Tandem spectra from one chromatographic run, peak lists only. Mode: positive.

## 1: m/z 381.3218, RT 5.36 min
119.091; 10
123.086; 10
131.090; 10
135.085; 21
149.099; 10
151.080; 60
163.080; 56
164.082; 11
175.116; 13
177.096; 11
247.210; 14
257.194; 16
275.204; 40
292.230; 30
346.277; 98
347.280; 23
363.304; 100
364.306; 19

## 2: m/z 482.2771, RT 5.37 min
86.102; 18
158.101; 30
160.082; 10
169.139; 18
176.111; 100
177.114; 12
188.147; 37
245.168; 17
279.175; 18
289.195; 99
290.196; 15
317.186; 16
317.231; 11
335.193; 56
335.238; 25
353.204; 40
353.252; 16
444.295; 14

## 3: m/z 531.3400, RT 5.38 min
130.055; 6
144.085; 4
145.068; 5
159.122; 4
309.211; 5
310.177; 4
335.194; 8
407.110; 34
408.114; 14
409.114; 4
461.275; 4
463.237; 10
481.250; 16
509.245; 6
511.309; 8
513.309; 5
528.313; 6
529.317; 100

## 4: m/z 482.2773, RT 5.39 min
86.101; 29
158.101; 46
160.081; 18
169.138; 17
176.112; 99
177.113; 20
188.148; 39
241.162; 15
245.169; 27
279.173; 18
289.195; 89
290.197; 15
317.183; 33
335.192; 100
335.239; 15
336.195; 21
353.203; 86
354.207; 16

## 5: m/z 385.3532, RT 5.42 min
72.087; 6
95.090; 8
105.075; 5
107.090; 7
109.106; 7
133.105; 8
135.121; 9
145.106; 6
147.121; 7
157.105; 7
159.122; 10
332.298; 9
335.239; 6
350.307; 100
351.311; 27
353.250; 15
367.335; 58
368.334; 13

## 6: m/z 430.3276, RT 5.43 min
85.034; 100
95.090; 16
109.107; 13
135.123; 13
144.107; 20
145.106; 14
159.120; 24
161.135; 14
205.199; 13
223.211; 19
251.204; 17
287.224; 83
325.240; 37
353.242; 23
355.267; 18
356.271; 25
389.272; 30
413.307; 17

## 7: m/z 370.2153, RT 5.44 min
105.073; 15
107.091; 32
119.091; 32
121.106; 14
133.106; 27
145.106; 30
147.121; 36
157.105; 17
159.121; 34
161.138; 18
185.137; 17
199.152; 21
211.153; 25
213.168; 23
245.157; 16
247.173; 34
261.189; 24
355.266; 100

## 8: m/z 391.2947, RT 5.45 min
105.075; 24
107.090; 27
119.090; 22
121.106; 16
133.106; 34
135.121; 19
145.106; 28
147.121; 50
157.106; 19
159.121; 35
161.137; 43
207.141; 25
213.168; 37
231.178; 17
247.174; 17
353.250; 22
355.266; 100
356.269; 25

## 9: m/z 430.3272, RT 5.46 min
85.034; 42
107.091; 14
121.105; 15
133.106; 13
145.106; 16
147.121; 20
159.122; 23
173.136; 14
247.173; 17
287.224; 31
325.242; 16
355.267; 100
356.270; 61
357.273; 15
373.276; 16
374.281; 19
411.223; 43
413.309; 16

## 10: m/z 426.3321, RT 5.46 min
119.091; 6
121.106; 4
133.106; 5
145.106; 6
147.122; 9
159.122; 6
161.138; 5
199.152; 6
213.167; 7
245.155; 7
247.174; 8
261.187; 5
337.257; 6
355.265; 100
356.271; 24
373.278; 18
374.281; 5
411.224; 7

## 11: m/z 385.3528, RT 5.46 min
72.086; 5
95.092; 5
109.104; 5
121.105; 6
131.091; 5
145.103; 7
149.138; 7
157.108; 6
173.136; 5
187.151; 4
227.183; 5
350.309; 33
351.313; 10
353.254; 4
367.230; 4
367.301; 7
367.335; 25
383.244; 100

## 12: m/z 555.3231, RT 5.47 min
85.034; 100
119.090; 24
122.032; 26
130.091; 53
133.106; 24
144.107; 50
147.121; 12
164.042; 26
183.070; 21
189.167; 29
203.183; 24
231.178; 16
243.151; 17
274.113; 33
333.209; 84
334.210; 21
378.267; 14
394.297; 12

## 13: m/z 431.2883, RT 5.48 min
85.034; 40
95.091; 19
119.090; 37
133.108; 22
147.120; 31
157.107; 18
159.120; 24
199.150; 18
215.181; 17
253.196; 17
287.228; 30
355.267; 100
356.269; 37
357.271; 20
411.227; 41
413.307; 41
429.230; 43
429.254; 39

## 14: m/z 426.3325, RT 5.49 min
121.105; 4
133.105; 5
145.105; 6
147.121; 5
157.107; 5
159.122; 6
161.139; 5
185.138; 4
199.151; 6
213.168; 7
245.157; 7
247.173; 4
273.189; 4
337.257; 6
355.266; 100
356.270; 25
373.278; 14
411.225; 4

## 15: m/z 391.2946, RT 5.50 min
105.075; 20
107.091; 13
119.090; 22
121.105; 14
133.106; 23
135.122; 22
145.106; 27
147.122; 27
149.138; 12
157.105; 19
159.120; 26
161.136; 29
185.138; 13
199.151; 13
213.169; 24
247.172; 16
355.265; 100
356.269; 26

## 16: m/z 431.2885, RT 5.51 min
85.034; 50
95.090; 56
119.091; 52
121.105; 45
133.070; 47
135.121; 90
145.105; 100
147.122; 82
159.121; 86
173.138; 65
199.151; 56
287.227; 57
355.271; 72
356.270; 45
395.297; 54
413.305; 100
429.233; 71
429.265; 89

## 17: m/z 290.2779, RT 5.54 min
88.081; 11
118.092; 10
205.063; 4
216.117; 4
224.130; 5
242.251; 100
243.255; 11
272.259; 7

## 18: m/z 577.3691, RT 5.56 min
505.337; 100
506.339; 28
507.340; 4

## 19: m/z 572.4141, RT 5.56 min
103.081; 18
117.096; 5
123.123; 2
131.074; 100
132.078; 9
142.945; 3
149.088; 3
175.137; 11
189.116; 9
305.195; 3
453.272; 3
455.310; 2
471.278; 5
489.293; 5
492.336; 5
505.336; 69
569.322; 3
569.355; 3

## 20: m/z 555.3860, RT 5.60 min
85.033; 27
93.074; 9
103.081; 28
121.106; 14
122.031; 17
130.054; 30
130.090; 15
131.075; 100
133.105; 12
144.107; 30
191.186; 15
246.156; 11
277.094; 9
333.210; 12
335.226; 40
455.315; 70
456.321; 12
553.323; 13

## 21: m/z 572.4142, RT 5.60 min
103.081; 18
117.094; 8
131.075; 92
132.078; 8
142.940; 6
147.120; 5
175.146; 5
189.117; 11
293.211; 5
370.229; 5
455.312; 11
471.283; 12
472.283; 8
489.292; 9
505.338; 100
569.255; 6

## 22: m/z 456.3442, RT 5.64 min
85.034; 100
93.075; 12
95.091; 15
107.090; 13
121.106; 38
133.106; 15
135.121; 37
144.106; 32
145.106; 12
147.122; 14
149.136; 14
161.136; 15
259.209; 13
277.219; 89
278.224; 20
361.239; 19
379.251; 25
380.253; 12

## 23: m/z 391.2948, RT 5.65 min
105.073; 17
107.090; 22
121.106; 21
133.105; 18
145.107; 24
147.121; 26
159.122; 31
161.135; 22
201.169; 29
215.183; 100
216.188; 21
261.187; 22
309.261; 34
327.271; 79
328.275; 15
337.257; 15
355.265; 49
373.276; 18

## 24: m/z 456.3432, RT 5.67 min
81.075; 8
85.034; 100
95.090; 13
107.090; 9
119.090; 11
121.106; 32
133.106; 10
135.121; 34
144.106; 27
145.108; 11
147.121; 10
149.136; 14
161.138; 11
259.210; 11
277.220; 56
278.224; 11
361.241; 13
379.250; 14

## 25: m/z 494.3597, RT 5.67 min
85.034; 43
111.050; 5
119.089; 8
123.049; 91
123.085; 6
144.105; 15
149.065; 5
149.100; 6
161.136; 6
165.094; 9
305.250; 22
333.195; 7
333.246; 100
334.248; 22
435.278; 19
436.279; 5
465.252; 8
491.325; 8

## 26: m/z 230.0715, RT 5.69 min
115.060; 5
130.033; 15
156.087; 9
158.065; 31
169.056; 48
170.064; 14
174.040; 21
175.023; 5
182.065; 5
184.027; 5
184.082; 11
197.087; 7
202.035; 100
202.073; 12
203.040; 10
204.034; 6
215.043; 12
228.051; 9

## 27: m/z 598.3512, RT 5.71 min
126.025; 3
146.064; 29
147.069; 3
159.122; 3
162.059; 100
163.063; 9
180.106; 3
190.053; 44
191.057; 7
208.064; 58
209.067; 9
319.244; 3
337.254; 10
355.268; 12
356.270; 3
457.257; 11
462.270; 16
463.273; 4

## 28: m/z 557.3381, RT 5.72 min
85.034; 61
95.090; 16
109.108; 12
121.107; 13
122.031; 32
130.091; 32
135.122; 15
144.107; 41
164.041; 22
191.182; 12
233.194; 13
251.206; 12
274.116; 13
335.225; 100
336.230; 36
380.285; 19
396.317; 14
428.287; 13

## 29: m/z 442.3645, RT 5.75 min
83.089; 4
85.034; 100
86.037; 5
95.091; 6
97.107; 5
109.106; 8
121.105; 6
123.121; 4
133.105; 5
135.121; 4
144.107; 23
147.121; 5
149.137; 3
163.153; 4
249.187; 4
263.240; 5
269.179; 3
365.272; 5

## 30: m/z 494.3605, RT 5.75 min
85.034; 46
123.048; 83
124.052; 6
137.064; 4
144.106; 12
147.050; 3
149.063; 4
163.080; 5
165.095; 5
305.250; 20
306.253; 5
315.235; 3
333.245; 100
334.248; 24
351.255; 3
371.267; 3
435.276; 24
436.279; 8

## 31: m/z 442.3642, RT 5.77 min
81.074; 3
83.091; 4
85.034; 100
86.038; 5
95.091; 7
97.106; 5
107.091; 4
109.106; 7
121.106; 6
123.122; 3
135.120; 3
144.106; 18
145.108; 3
147.122; 5
149.136; 4
245.229; 4
263.240; 7
365.272; 3

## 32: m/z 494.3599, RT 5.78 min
85.034; 50
109.105; 5
121.105; 4
123.048; 95
124.052; 10
135.121; 4
137.062; 5
144.105; 11
149.067; 4
163.078; 5
165.095; 18
305.252; 24
306.249; 7
333.245; 100
334.247; 25
351.251; 6
435.276; 26
436.279; 7

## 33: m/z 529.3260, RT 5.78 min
133.108; 7
135.119; 9
170.104; 8
195.102; 47
329.176; 7
384.258; 10
463.239; 7
485.352; 7
509.286; 7
511.298; 11
527.297; 100

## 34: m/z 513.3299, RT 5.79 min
162.117; 6
165.095; 6
205.125; 5
209.118; 6
293.215; 4
327.195; 22
328.196; 5
371.188; 6
392.120; 18
393.129; 12
427.246; 7
429.236; 4
465.253; 6
493.288; 5
495.307; 12
496.312; 5
511.213; 4
511.305; 100

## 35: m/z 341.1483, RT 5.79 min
85.034; 19
165.022; 100
166.026; 8
183.032; 20
282.030; 6
285.073; 5
285.209; 6

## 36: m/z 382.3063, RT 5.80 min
69.075; 12
81.075; 11
85.034; 100
86.035; 8
97.107; 7
107.090; 11
109.106; 33
121.107; 15
123.121; 26
131.092; 7
144.108; 33
147.120; 16
153.132; 18
165.131; 7
203.184; 8
241.148; 10
255.163; 18
282.031; 10

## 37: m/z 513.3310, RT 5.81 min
165.095; 6
209.119; 10
327.198; 39
328.199; 9
341.180; 8
349.237; 7
392.125; 11
393.128; 12
427.244; 6
431.255; 6
449.263; 6
495.312; 14
496.317; 8
511.303; 100

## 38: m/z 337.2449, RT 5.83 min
93.075; 16
109.106; 21
124.115; 17
136.057; 33
165.018; 15
335.224; 100

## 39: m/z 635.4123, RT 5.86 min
131.075; 4
536.243; 4
563.378; 100
564.381; 38
565.386; 7

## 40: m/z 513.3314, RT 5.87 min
135.122; 5
262.258; 9
327.191; 5
392.123; 5
413.238; 10
427.233; 7
429.233; 6
431.249; 24
445.229; 14
447.244; 26
449.255; 10
463.237; 44
464.241; 12
465.255; 38
466.256; 5
495.235; 5
496.318; 6
511.304; 100

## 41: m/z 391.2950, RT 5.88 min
107.090; 10
133.106; 10
145.106; 56
147.121; 17
149.137; 21
159.121; 14
161.137; 12
199.151; 24
201.168; 17
213.167; 17
215.183; 22
227.183; 12
245.157; 10
309.261; 100
310.264; 25
337.255; 21
355.266; 57
356.270; 13

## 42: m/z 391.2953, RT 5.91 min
107.090; 10
133.106; 9
145.105; 57
147.121; 17
149.137; 23
159.121; 15
161.137; 11
199.152; 24
201.167; 19
213.167; 17
215.183; 20
227.183; 11
245.157; 9
309.260; 100
310.264; 21
337.255; 24
355.266; 56
356.270; 13

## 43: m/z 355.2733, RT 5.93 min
95.091; 14
107.090; 11
119.090; 12
121.106; 11
133.105; 13
135.122; 13
145.105; 76
147.121; 18
149.138; 31
161.139; 11
163.153; 11
185.137; 11
199.153; 23
213.167; 15
245.157; 11
309.261; 100
310.263; 12
337.250; 10

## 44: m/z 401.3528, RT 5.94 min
107.090; 39
109.105; 40
121.105; 50
133.105; 40
135.121; 80
147.121; 54
149.135; 52
159.122; 47
161.137; 81
175.152; 35
187.152; 29
201.168; 52
203.183; 53
215.184; 41
229.198; 36
365.321; 43
383.332; 100
384.337; 29

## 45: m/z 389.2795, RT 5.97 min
133.105; 18
145.105; 65
147.121; 100
159.121; 29
161.136; 23
197.135; 18
199.152; 36
211.151; 20
213.167; 34
215.182; 22
307.244; 25
309.260; 44
325.254; 97
326.258; 19
335.239; 23
353.250; 36
355.265; 23
371.259; 24

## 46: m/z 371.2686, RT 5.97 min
133.106; 21
145.105; 81
147.121; 100
157.106; 19
159.121; 37
161.136; 15
193.053; 24
197.136; 27
199.151; 41
201.168; 16
211.149; 16
213.165; 26
307.244; 25
309.262; 18
325.256; 82
326.261; 16
353.251; 18
355.262; 18

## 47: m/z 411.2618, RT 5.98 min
95.091; 40
107.090; 29
119.090; 100
121.108; 53
135.120; 51
145.110; 38
147.121; 84
149.136; 30
159.121; 34
161.138; 41
171.117; 31
199.149; 31
211.152; 27
213.169; 36
215.184; 37
309.264; 57
355.267; 54
378.337; 40

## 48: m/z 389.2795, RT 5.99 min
119.091; 15
133.106; 17
145.105; 64
147.121; 96
159.121; 22
161.138; 28
199.151; 30
211.152; 23
213.167; 35
215.183; 16
307.245; 26
309.261; 34
325.255; 100
326.259; 24
335.240; 22
353.249; 31
355.265; 23
371.260; 22

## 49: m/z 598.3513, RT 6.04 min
146.065; 54
147.068; 5
147.120; 4
162.059; 88
163.063; 7
190.054; 63
191.058; 9
199.152; 4
208.064; 100
209.068; 13
245.156; 6
297.126; 17
311.142; 17
312.149; 4
337.256; 8
355.266; 81
356.268; 21
462.270; 9

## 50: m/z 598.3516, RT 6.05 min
146.064; 42
147.067; 4
147.120; 4
162.059; 100
163.063; 10
190.054; 63
191.058; 7
208.064; 95
209.067; 10
213.166; 4
245.158; 4
273.188; 4
297.125; 17
311.141; 17
337.252; 6
355.265; 79
356.269; 22
462.269; 8

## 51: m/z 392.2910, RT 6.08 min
85.034; 100
91.060; 20
105.076; 9
109.106; 9
119.091; 15
129.076; 8
133.107; 11
144.106; 17
145.106; 15
147.083; 8
147.120; 10
159.122; 8
183.070; 16
215.182; 8
309.260; 15
310.265; 8
333.207; 15
355.265; 12

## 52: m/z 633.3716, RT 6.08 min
85.034; 100
91.061; 23
105.074; 23
117.075; 37
122.032; 46
130.055; 23
130.090; 90
131.091; 32
144.107; 79
145.105; 38
159.120; 25
164.042; 38
274.114; 35
411.255; 71
412.260; 26
472.345; 26
504.318; 31
563.376; 25

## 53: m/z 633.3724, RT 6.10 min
85.034; 100
91.059; 21
95.091; 19
105.075; 28
122.032; 18
130.091; 86
131.090; 28
133.107; 18
144.107; 62
145.106; 19
159.120; 18
161.136; 18
164.043; 30
274.113; 41
411.253; 46
412.261; 27
504.315; 24
563.382; 23

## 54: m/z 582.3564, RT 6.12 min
116.075; 2
146.064; 100
147.069; 9
147.118; 3
162.057; 11
174.059; 51
175.063; 8
185.134; 3
190.055; 5
192.032; 3
192.069; 73
193.074; 11
208.064; 12
233.156; 3
337.258; 6
355.267; 10
356.270; 3
579.343; 5

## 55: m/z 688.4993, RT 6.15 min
103.080; 12
117.096; 10
131.075; 100
132.078; 5
171.106; 3
175.137; 7
189.118; 11
219.163; 5
233.179; 3
247.158; 9
305.195; 3
363.248; 3
621.422; 26
671.455; 3
673.456; 2
688.493; 4

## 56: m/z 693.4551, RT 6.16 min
131.075; 8
383.253; 5
621.419; 100
622.424; 25
623.424; 7

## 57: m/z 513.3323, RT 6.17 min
95.091; 6
158.101; 10
162.116; 7
184.076; 7
199.149; 8
271.184; 15
351.186; 6
391.125; 7
415.282; 6
431.246; 7
449.258; 11
467.273; 9
476.809; 9
494.366; 8
495.305; 12
511.305; 100

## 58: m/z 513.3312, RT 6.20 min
72.087; 18
104.111; 9
118.090; 67
120.072; 8
121.104; 10
124.044; 86
135.120; 8
161.137; 9
184.077; 57
355.185; 10
355.263; 13
357.277; 17
391.109; 10
431.243; 16
449.255; 29
467.266; 13
511.236; 8
511.305; 100

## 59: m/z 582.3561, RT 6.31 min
146.064; 100
147.068; 12
147.122; 2
174.059; 62
175.063; 8
192.069; 91
193.073; 11
199.153; 2
213.168; 3
227.146; 2
245.158; 6
247.173; 3
337.255; 3
355.266; 69
356.269; 21
373.276; 2

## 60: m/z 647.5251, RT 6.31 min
95.091; 5
109.107; 4
123.121; 6
135.121; 5
137.137; 5
147.120; 3
155.111; 4
161.137; 6
179.150; 4
223.171; 4
243.212; 8
261.225; 20
262.228; 4
279.235; 100
280.238; 20
297.245; 29
298.248; 5
315.258; 4

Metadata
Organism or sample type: Mus musculus
Mass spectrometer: impact
Material: feces
Time: day 3 post-infection
Method: LC-MS C18 positive ESI, maXis Impact
Health: Chagas disease (infected)
Extract: 50% methanol
Treatment: Trypanosoma cruzi infection (CL+Luc)
Latitude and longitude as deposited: 32.84 N, 117.26 W
Infection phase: post
Tags: Chagas, fecal, Trypanosoma cruzi
